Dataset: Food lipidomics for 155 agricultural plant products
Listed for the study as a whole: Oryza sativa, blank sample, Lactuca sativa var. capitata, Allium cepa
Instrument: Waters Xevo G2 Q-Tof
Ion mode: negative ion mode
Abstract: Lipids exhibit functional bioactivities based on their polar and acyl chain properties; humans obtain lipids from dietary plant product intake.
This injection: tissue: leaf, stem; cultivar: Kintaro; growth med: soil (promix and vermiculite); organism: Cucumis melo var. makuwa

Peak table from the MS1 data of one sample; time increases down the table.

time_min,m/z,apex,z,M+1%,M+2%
5.36,990.565,7.6e2,-,-,-
5.36,996.561,5.7e2,-,-,-
5.36,1011.563,4.9e2,1,101,-
5.36,1097.492,2.6e2,-,-,-
5.36,1059.573,2.2e2,1,73,-
5.37,144.880,2.8e2,-,-,-
5.37,1025.595,2.6e2,-,-,-
5.37,320.718,1.9e2,-,-,-
5.39,1015.554,7.2e2,1,54,67
5.39,195.813,5.8e2,-,-,-
5.39,883.542,3.5e2,-,-,-
5.40,547.471,5.8e2,-,-,-
5.40,695.467,5.1e2,-,-,-
5.40,896.610,4.0e2,-,-,-
5.40,717.589,2.7e2,-,-,-
5.40,809.619,2.1e2,-,-,-
5.41,1001.551,5.1e2,-,-,-
5.41,858.617,2.5e2,-,-,-
5.41,121.041,2.5e2,-,-,-
5.41,841.603,2.0e2,-,-,-
5.42,697.485,2.3e2,-,-,-
5.43,890.666,5.1e2,-,-,-
5.43,693.450,3.7e2,1,49,-
5.43,671.469,6.2e2,-,-,-
5.43,670.456,4.3e2,-,-,-
5.43,672.568,4.2e2,-,-,-
5.43,864.636,4.2e2,-,-,-
5.43,941.551,3.7e2,-,-,-
5.43,939.671,3.0e2,-,-,-
5.43,865.651,2.3e2,-,-,-
5.43,159.975,2.0e2,-,-,-
5.44,691.435,7.4e2,1,22,-
5.44,700.603,5.5e2,-,-,-
5.44,148.055,4.3e2,-,-,-
5.45,826.582,6.5e2,-,-,-
5.45,923.630,5.1e2,-,-,-
5.46,699.591,6.2e2,-,-,-
5.46,842.603,3.5e2,-,-,-
5.46,674.570,2.2e2,-,-,-
5.47,813.628,4.0e2,-,-,-
